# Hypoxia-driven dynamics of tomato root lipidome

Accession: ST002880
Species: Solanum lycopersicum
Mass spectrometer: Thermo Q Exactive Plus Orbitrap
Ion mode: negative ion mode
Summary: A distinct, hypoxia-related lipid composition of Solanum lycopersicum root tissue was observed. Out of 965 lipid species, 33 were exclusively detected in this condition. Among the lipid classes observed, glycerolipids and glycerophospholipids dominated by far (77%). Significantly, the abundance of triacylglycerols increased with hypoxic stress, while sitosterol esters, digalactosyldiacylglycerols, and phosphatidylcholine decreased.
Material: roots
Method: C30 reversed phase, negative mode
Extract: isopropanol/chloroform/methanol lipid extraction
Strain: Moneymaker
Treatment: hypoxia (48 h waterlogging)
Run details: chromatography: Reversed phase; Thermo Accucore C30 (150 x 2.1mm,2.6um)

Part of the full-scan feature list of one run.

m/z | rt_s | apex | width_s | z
754.5042 | 756 | 6.5e4 | 12 | 1
827.3335 | 756 | 5.6e4 | 6 | -
826.4955 | 756 | 5.1e4 | 8 | -
825.7978 | 757 | 5.1e4 | 13 | -
772.5164 | 758 | 8.1e4 | 14 | -
719.4875 | 759 | 2.2e5 | 15 | 1
766.5400 | 760 | 7.8e4 | 12 | 1
690.5082 | 761 | 6.2e4 | 15 | -
889.5302 | 762 | 1.5e5 | 7 | 1
935.5198 | 764 | 1.1e5 | 7 | 1
947.5945 | 764 | 9.8e4 | 10 | 1
791.5304 | 764 | 8.6e4 | 7 | 1
109.5141 | 764 | 5.4e4 | 5 | -
112.9977 | 764 | 5.2e4 | 14 | -
856.5253 | 765 | 1.2e5 | 7 | 1
578.4193 | 765 | 9.1e4 | 9 | 1
112.9449 | 765 | 8.3e4 | 19 | -
127.0387 | 765 | 8.0e4 | 9 | -
117.9350 | 767 | 4.0e5 | 9 | -
715.4561 | 767 | 7.7e4 | 17 | 1
741.4719 | 769 | 1.9e5 | 21 | 1
767.4881 | 769 | 7.5e4 | 10 | 1
726.5506 | 771 | 2.0e5 | 13 | 1
760.5585 | 771 | 1.2e5 | 8 | -
814.5614 | 771 | 1.2e5 | 13 | 1
840.5456 | 773 | 4.1e5 | 10 | 1
767.5316 | 773 | 3.6e5 | 11 | 1
112.9808 | 773 | 1.1e5 | 11 | -
762.5306 | 773 | 7.1e4 | 10 | 1
112.9977 | 773 | 6.2e4 | 14 | -
145.9225 | 774 | 4.4e5 | 31 | -
340.2364 | 774 | 2.0e5 | 70 | -
113.0231 | 774 | 1.8e5 | 19 | -
112.9883 | 774 | 1.0e5 | 21 | -
173.9253 | 774 | 6.9e4 | 18 | -
657.4504 | 774 | 6.6e4 | 19 | -
158.9690 | 774 | 5.6e4 | 18 | -
597.1889 | 774 | 5.4e4 | 13 | -
429.3588 | 775 | 1.3e5 | 11 | 1
112.9800 | 775 | 9.6e4 | 23 | -
342.8551 | 775 | 5.9e4 | 11 | -
158.9677 | 775 | 5.6e4 | 35 | -
158.9812 | 775 | 5.6e4 | 33 | -
226.9781 | 775 | 5.4e4 | 14 | -
341.8574 | 777 | 5.2e4 | 22 | -
212.9104 | 778 | 3.3e5 | 11 | -
258.9008 | 778 | 3.0e5 | 8 | -
200.8583 | 778 | 1.5e5 | 8 | -
643.1788 | 778 | 1.0e5 | 10 | 1
483.2782 | 778 | 6.6e4 | 6 | -
336.8557 | 778 | 6.1e4 | 6 | -
259.9007 | 778 | 6.0e4 | 9 | -
951.2345 | 780 | 4.3e5 | 9 | 1
136.8904 | 780 | 2.0e5 | 7 | -
313.0785 | 780 | 9.0e4 | 8 | -
212.8490 | 780 | 7.5e4 | 9 | -
135.8936 | 780 | 7.1e4 | 7 | -
165.0399 | 780 | 6.1e4 | 8 | -
239.0595 | 780 | 6.0e4 | 18 | -
845.4282 | 781 | 2.6e5 | 7 | 1
838.4343 | 781 | 7.4e4 | 17 | 1
772.5149 | 783 | 6.9e4 | 13 | 1
830.5697 | 784 | 8.7e4 | 19 | -
886.4391 | 784 | 6.6e4 | 17 | -
112.9978 | 785 | 5.5e4 | 6 | -
707.4870 | 787 | 1.6e5 | 9 | 1
561.5232 | 787 | 1.1e5 | 10 | -
577.4476 | 787 | 5.9e4 | 11 | 1
112.9886 | 787 | 6.4e4 | 24 | -
852.5759 | 788 | 8.1e4 | 14 | 1
739.1724 | 788 | 5.6e4 | 8 | 1
831.5305 | 789 | 1.6e5 | 9 | 1
760.5579 | 790 | 1.7e5 | 15 | 1
887.4385 | 790 | 9.3e4 | 17 | 1
739.1432 | 790 | 5.6e4 | 6 | 1
737.8631 | 791 | 7.3e4 | 11 | -
822.5664 | 792 | 6.7e4 | 10 | -
843.5304 | 793 | 7.9e4 | 10 | 1
598.5057 | 794 | 4.3e5 | 13 | 1
767.5311 | 794 | 1.2e5 | 9 | 1
112.9799 | 794 | 6.6e4 | 13 | -
781.6324 | 794 | 5.7e4 | 8 | -
117.9350 | 796 | 4.7e5 | 37 | -
666.4930 | 796 | 9.3e4 | 8 | 1
756.5187 | 797 | 4.1e5 | 12 | 1
771.5185 | 797 | 2.1e5 | 15 | -
405.3376 | 797 | 7.2e4 | 11 | -
112.9978 | 797 | 6.0e4 | 11 | -
664.4774 | 799 | 1.3e5 | 10 | 1
112.9800 | 799 | 8.9e4 | 5 | -
596.4897 | 800 | 2.1e5 | 13 | 1
710.4664 | 800 | 1.8e5 | 10 | 1
733.5030 | 801 | 6.2e4 | 17 | 1
688.4929 | 802 | 7.7e4 | 17 | -
707.4873 | 804 | 1.8e5 | 14 | 1
768.5180 | 804 | 8.0e4 | 12 | -
835.5586 | 805 | 1.4e5 | 11 | 1
127.0388 | 805 | 9.4e4 | 37 | -
756.5636 | 808 | 2.4e5 | 11 | 1
112.9800 | 808 | 1.3e5 | 20 | -
824.5478 | 808 | 9.4e4 | 10 | 1
870.5414 | 808 | 8.2e4 | 13 | 1
134.9206 | 808 | 7.7e4 | 48 | -
973.6110 | 810 | 5.6e5 | 12 | 1
113.9876 | 810 | 4.6e5 | 8 | -
776.5452 | 810 | 3.5e5 | 12 | 1
193.9307 | 810 | 5.3e4 | 44 | -
798.5292 | 811 | 1.9e5 | 12 | 1
158.9899 | 811 | 6.2e4 | 25 | -
117.9178 | 813 | 3.1e5 | 25 | -
680.4877 | 813 | 6.3e4 | 13 | 1
683.4661 | 815 | 2.7e5 | 22 | 1
181.0862 | 815 | 8.8e4 | 82 | -
772.5139 | 816 | 5.0e5 | 13 | 1
739.5410 | 816 | 2.4e5 | 10 | -
786.5738 | 816 | 1.6e5 | 13 | 1
873.5496 | 816 | 1.0e5 | 13 | 1
709.4822 | 816 | 7.0e4 | 27 | 1
484.2502 | 816 | 5.6e4 | 11 | -
112.9447 | 818 | 1.6e5 | 8 | -
129.0181 | 818 | 1.5e5 | 119 | -
437.2059 | 818 | 1.3e5 | 16 | -
781.5483 | 818 | 1.2e5 | 13 | 1
156.8939 | 818 | 9.7e4 | 28 | -
115.8783 | 818 | 7.0e4 | 11 | -
160.9901 | 818 | 6.1e4 | 27 | -
793.5148 | 819 | 4.8e5 | 15 | 1
101.9323 | 819 | 3.8e5 | 25 | -
784.5139 | 819 | 3.7e5 | 11 | 1
112.9878 | 819 | 1.3e5 | 33 | -
216.8534 | 819 | 8.2e4 | 41 | -
160.8917 | 819 | 8.1e4 | 37 | -
115.9228 | 819 | 5.4e4 | 18 | -
189.9204 | 821 | 4.4e5 | 24 | -
142.9279 | 821 | 3.6e5 | 18 | -
764.5231 | 821 | 2.5e5 | 11 | 1
138.0185 | 821 | 2.1e5 | 82 | -
131.9144 | 821 | 1.6e5 | 24 | -
597.1890 | 821 | 1.5e5 | 13 | 1
160.9174 | 821 | 1.3e5 | 24 | -
303.8986 | 821 | 1.0e5 | 18 | 1
653.5118 | 821 | 9.8e4 | 15 | 1
213.9103 | 821 | 9.1e4 | 19 | -
101.9400 | 821 | 9.0e4 | 22 | -
101.9227 | 821 | 9.0e4 | 21 | -
721.5031 | 821 | 8.2e4 | 19 | -
159.0391 | 821 | 7.6e4 | 25 | -
160.9345 | 821 | 7.4e4 | 18 | -
115.9596 | 821 | 7.2e4 | 25 | -
407.1690 | 821 | 6.8e4 | 21 | -
999.6269 | 821 | 6.6e4 | 11 | -
770.5350 | 821 | 6.0e4 | 8 | -
258.9009 | 823 | 4.6e5 | 18 | -
133.9224 | 823 | 4.5e5 | 37 | -
114.9327 | 823 | 3.7e5 | 24 | -
117.9178 | 823 | 3.5e5 | 13 | -
145.9301 | 823 | 2.9e5 | 24 | -
226.9781 | 823 | 1.8e5 | 19 | -
112.9884 | 823 | 1.7e5 | 22 | -
162.8924 | 823 | 1.5e5 | 22 | -
199.8505 | 823 | 1.1e5 | 18 | -
158.9814 | 823 | 9.6e4 | 25 | -
102.9306 | 823 | 9.4e4 | 22 | -
551.1988 | 823 | 9.4e4 | 17 | -
184.8890 | 823 | 9.0e4 | 38 | -
128.9273 | 823 | 7.4e4 | 24 | -
336.8557 | 823 | 7.4e4 | 19 | -
333.8561 | 823 | 6.7e4 | 19 | -
206.8828 | 823 | 6.6e4 | 21 | -
144.9587 | 823 | 6.0e4 | 19 | -
164.8945 | 823 | 5.8e4 | 33 | -
693.4506 | 823 | 5.8e4 | 24 | -
629.1267 | 823 | 5.5e4 | 10 | -
200.8583 | 824 | 2.4e5 | 18 | -
130.9278 | 824 | 1.9e5 | 25 | -
643.1789 | 824 | 1.8e5 | 19 | 1
341.8574 | 824 | 1.4e5 | 22 | -
342.8551 | 824 | 1.3e5 | 21 | -
173.9254 | 824 | 1.2e5 | 35 | -
259.9007 | 824 | 1.2e5 | 18 | -
224.8799 | 824 | 1.1e5 | 47 | -
159.8929 | 824 | 8.7e4 | 22 | -
180.9726 | 824 | 8.1e4 | 14 | -
115.9151 | 824 | 7.8e4 | 22 | -
187.8881 | 824 | 7.5e4 | 45 | -
206.9722 | 824 | 6.2e4 | 31 | -
158.8922 | 824 | 6.2e4 | 28 | -
334.8550 | 824 | 6.1e4 | 18 | -
201.8584 | 824 | 5.7e4 | 18 | -
161.8930 | 824 | 5.2e4 | 27 | -
261.9141 | 824 | 5.1e4 | 19 | -
134.9206 | 826 | 1.2e5 | 18 | -
819.5304 | 826 | 7.9e4 | 11 | 1
159.0407 | 826 | 6.6e4 | 14 | -
115.9605 | 826 | 6.6e4 | 13 | -
111.0074 | 826 | 5.3e4 | 63 | -
112.9460 | 827 | 1.5e5 | 22 | -
774.5734 | 827 | 1.2e5 | 7 | 1
158.9107 | 827 | 6.5e4 | 21 | -
764.5457 | 829 | 3.2e5 | 12 | 1
248.9603 | 829 | 6.1e4 | 9 | -
952.4916 | 834 | 6.9e4 | 16 | 1
836.5805 | 834 | 5.4e4 | 11 | 1
112.9978 | 834 | 5.8e4 | 15 | -
870.5490 | 834 | 5.7e4 | 14 | -
757.5222 | 836 | 6.0e4 | 15 | -
742.5365 | 836 | 9.9e4 | 8 | 1
756.5187 | 838 | 1.4e5 | 15 | -
802.4826 | 838 | 1.4e5 | 13 | 1
802.4982 | 838 | 8.4e4 | 13 | 1
792.5324 | 838 | 5.2e4 | 13 | -
951.4906 | 839 | 1.1e5 | 16 | -
950.4906 | 839 | 6.3e4 | 14 | -
771.5152 | 841 | 5.5e4 | 14 | -
116.9195 | 842 | 2.8e5 | 7 | -
770.5356 | 842 | 6.0e4 | 12 | -
767.5313 | 843 | 1.0e5 | 9 | 1
891.5453 | 845 | 1.8e5 | 6 | 1
937.5347 | 845 | 5.9e4 | 7 | 1
106.8476 | 846 | 1.2e5 | 10 | -
797.5422 | 846 | 1.1e5 | 10 | 1
106.9591 | 846 | 6.1e4 | 10 | -
743.4875 | 848 | 5.6e4 | 15 | 1
592.5286 | 850 | 7.9e4 | 15 | 1
582.5107 | 850 | 5.3e4 | 11 | 1
145.0495 | 852 | 3.0e5 | 21 | -
840.5774 | 852 | 8.0e4 | 11 | 1
977.5065 | 852 | 6.0e4 | 13 | -
565.5098 | 852 | 1.6e5 | 12 | 1
397.3688 | 853 | 3.5e5 | 13 | 1
529.5314 | 853 | 1.9e5 | 12 | 1
768.5634 | 853 | 5.2e4 | 7 | -
978.5066 | 854 | 5.3e4 | 13 | 1
642.5201 | 855 | 1.8e5 | 13 | -
600.5214 | 855 | 1.6e5 | 13 | 1
687.5216 | 855 | 5.3e4 | 15 | -
112.9799 | 856 | 1.1e5 | 6 | -
119.1064 | 856 | 6.3e4 | 74 | -
987.6264 | 858 | 3.2e5 | 11 | 1
812.5454 | 858 | 2.3e5 | 14 | 1
112.9450 | 858 | 1.3e5 | 21 | -
668.5087 | 858 | 7.6e4 | 9 | 1
158.9899 | 858 | 5.2e4 | 13 | -
117.9350 | 859 | 5.1e5 | 9 | -
145.0495 | 859 | 3.4e5 | 6 | -
717.4719 | 859 | 2.1e5 | 23 | 1
786.5739 | 859 | 1.7e5 | 11 | 1
551.1987 | 859 | 6.8e4 | 9 | -
112.9895 | 859 | 5.7e4 | 20 | -
437.2059 | 859 | 5.6e4 | 11 | 1
113.9876 | 861 | 5.3e5 | 11 | -
113.9249 | 861 | 3.4e5 | 25 | -
189.9204 | 861 | 2.9e5 | 13 | -
697.4819 | 861 | 2.8e5 | 15 | 1
114.9327 | 861 | 2.5e5 | 25 | -
113.0230 | 861 | 2.4e5 | 15 | -
861.5502 | 861 | 2.4e5 | 16 | -
101.9323 | 861 | 2.1e5 | 23 | -
142.9278 | 861 | 2.0e5 | 26 | -
117.9178 | 861 | 2.0e5 | 28 | -
580.4950 | 861 | 1.8e5 | 11 | 1
145.9301 | 861 | 1.5e5 | 17 | -
258.9008 | 861 | 1.3e5 | 9 | -
114.9885 | 861 | 1.1e5 | 16 | -
226.9781 | 861 | 1.0e5 | 9 | -
342.8550 | 861 | 8.1e4 | 12 | -
648.4825 | 861 | 7.6e4 | 9 | 1
597.1887 | 861 | 7.1e4 | 10 | -
158.9676 | 861 | 6.7e4 | 11 | -
669.4506 | 861 | 6.1e4 | 25 | -
102.9305 | 861 | 6.1e4 | 11 | -
160.8917 | 861 | 5.6e4 | 31 | -
156.8939 | 861 | 5.5e4 | 25 | -
101.9227 | 861 | 5.4e4 | 12 | -
158.9678 | 861 | 5.3e4 | 27 | -
115.9236 | 861 | 5.3e4 | 12 | -
206.9722 | 861 | 5.3e4 | 13 | -
112.9977 | 861 | 5.1e4 | 13 | -
101.9400 | 861 | 5.1e4 | 11 | -
212.9104 | 863 | 3.7e5 | 13 | -
100.9245 | 863 | 1.8e5 | 22 | -
130.9278 | 863 | 1.3e5 | 26 | -
807.5304 | 863 | 1.2e5 | 13 | 1
643.1786 | 863 | 1.1e5 | 8 | 1
112.9875 | 863 | 1.1e5 | 13 | -
173.9253 | 863 | 1.1e5 | 14 | -
131.9144 | 863 | 9.7e4 | 18 | -
200.8582 | 863 | 8.4e4 | 9 | -
694.4743 | 863 | 7.8e4 | 6 | -
796.5982 | 863 | 7.5e4 | 15 | -
158.9814 | 863 | 7.3e4 | 16 | -
341.8575 | 863 | 7.1e4 | 13 | -
160.9174 | 863 | 6.6e4 | 13 | -
159.0391 | 863 | 5.5e4 | 15 | -
407.1688 | 863 | 5.4e4 | 9 | -
303.8985 | 863 | 5.3e4 | 6 | -
112.9801 | 864 | 1.2e5 | 13 | -
676.4932 | 864 | 8.2e4 | 15 | -
112.9465 | 865 | 8.0e4 | 17 | -
862.5530 | 868 | 1.1e5 | 16 | -
165.0400 | 868 | 7.4e4 | 6 | -
455.3744 | 868 | 6.4e4 | 10 | 1
134.8934 | 869 | 1.7e5 | 23 | -
864.4392 | 869 | 9.4e4 | 16 | -
598.5052 | 869 | 8.3e4 | 11 | 1
136.8904 | 869 | 5.8e4 | 22 | -
220.8770 | 872 | 1.7e5 | 26 | -
854.5924 | 872 | 1.6e5 | 13 | 1
781.5731 | 873 | 1.1e5 | 8 | 1
863.4376 | 873 | 1.6e5 | 15 | -
714.4556 | 873 | 1.3e5 | 14 | -
845.5462 | 873 | 7.9e4 | 6 | 1
715.1453 | 873 | 5.6e4 | 6 | 1
145.0495 | 874 | 3.1e5 | 18 | -
862.4392 | 875 | 8.8e4 | 16 | -
713.8853 | 875 | 8.9e4 | 8 | 1
798.5657 | 875 | 8.8e4 | 9 | 1
782.4963 | 875 | 6.6e4 | 15 | 1
814.4341 | 876 | 1.9e5 | 12 | 1
178.6283 | 876 | 6.3e4 | 13 | -
715.1306 | 877 | 9.3e4 | 5 | 1
715.5644 | 877 | 5.5e4 | 6 | -
165.0399 | 878 | 7.9e4 | 7 | -
313.0787 | 878 | 5.5e4 | 7 | -
116.9195 | 879 | 4.3e5 | 8 | -
239.0595 | 879 | 6.6e4 | 10 | -
777.5888 | 880 | 5.3e4 | 20 | 1
778.5608 | 881 | 8.4e4 | 9 | 1
113.9876 | 882 | 2.7e5 | 14 | -
112.9458 | 884 | 8.5e4 | 9 | -
116.9195 | 885 | 3.2e5 | 3 | -
773.5344 | 886 | 4.0e5 | 12 | 1
702.5084 | 886 | 1.7e5 | 12 | 1
965.5063 | 886 | 6.5e4 | 12 | -
800.5453 | 889 | 4.4e5 | 13 | 1
127.0388 | 889 | 9.2e4 | 8 | -
112.9977 | 890 | 7.2e4 | 4 | -
112.9801 | 891 | 1.0e5 | 13 | -
145.0495 | 891 | 3.2e5 | 15 | -
116.9195 | 892 | 4.6e5 | 8 | -
112.9448 | 892 | 1.2e5 | 8 | -
112.9801 | 895 | 1.4e5 | 17 | -
566.4791 | 895 | 8.5e4 | 13 | 1
812.5436 | 895 | 6.4e4 | 23 | 1
811.5582 | 895 | 5.4e4 | 9 | -
987.6265 | 897 | 2.5e5 | 9 | 1
804.5767 | 898 | 9.8e4 | 11 | 1
146.9224 | 901 | 3.0e5 | 89 | -
708.5461 | 902 | 1.9e5 | 10 | -
443.3533 | 902 | 1.2e5 | 9 | 1
582.5107 | 902 | 5.3e4 | 10 | -
261.9143 | 902 | 5.2e4 | 23 | -
158.9084 | 902 | 5.2e4 | 30 | -
138.0185 | 904 | 1.9e5 | 37 | -
837.5742 | 904 | 1.6e5 | 11 | 1
180.9726 | 904 | 6.4e4 | 25 | -
113.0231 | 905 | 2.3e5 | 23 | -
159.0389 | 907 | 6.4e4 | 13 | -
731.4872 | 907 | 5.5e4 | 24 | 1
685.4818 | 909 | 3.9e5 | 24 | 1
341.8575 | 909 | 1.3e5 | 22 | -
799.5585 | 909 | 1.1e5 | 10 | -
695.4664 | 909 | 8.6e4 | 29 | -
158.8922 | 909 | 5.8e4 | 19 | -
164.8946 | 909 | 5.3e4 | 22 | -
118.9229 | 910 | 4.0e5 | 16 | -
114.9327 | 910 | 3.4e5 | 33 | -
130.9278 | 910 | 2.2e5 | 21 | -
226.9782 | 910 | 2.1e5 | 13 | -
160.9174 | 910 | 1.3e5 | 24 | -
551.1989 | 910 | 1.3e5 | 11 | 1
437.2060 | 910 | 1.1e5 | 15 | 1
199.8505 | 910 | 1.1e5 | 13 | -
303.8986 | 910 | 9.8e4 | 13 | 1
118.9352 | 910 | 9.6e4 | 38 | -
407.1690 | 910 | 8.7e4 | 15 | -
115.9152 | 910 | 8.1e4 | 13 | -
115.9596 | 910 | 7.7e4 | 19 | -
210.9160 | 910 | 6.6e4 | 13 | -
115.9160 | 910 | 6.5e4 | 10 | -
698.4854 | 910 | 5.5e4 | 26 | -
201.8585 | 910 | 5.2e4 | 10 | -
133.9224 | 912 | 4.5e5 | 22 | -
258.9008 | 912 | 4.5e5 | 11 | -
101.9323 | 912 | 3.7e5 | 22 | 1
142.9279 | 912 | 3.6e5 | 21 | -
643.1789 | 912 | 2.3e5 | 18 | 1
200.8583 | 912 | 2.0e5 | 11 | -
597.1890 | 912 | 2.0e5 | 16 | 1
112.9459 | 912 | 1.8e5 | 11 | -
342.8551 | 912 | 1.7e5 | 22 | -
336.8558 | 912 | 1.0e5 | 10 | -
213.9103 | 912 | 9.9e4 | 15 | -
101.9400 | 912 | 9.0e4 | 21 | -
216.8534 | 912 | 8.8e4 | 18 | -
259.9008 | 912 | 8.7e4 | 15 | -
128.9273 | 912 | 8.7e4 | 15 | -
160.9345 | 912 | 8.4e4 | 10 | -
102.9305 | 912 | 7.9e4 | 24 | -
975.6266 | 912 | 7.5e4 | 13 | -
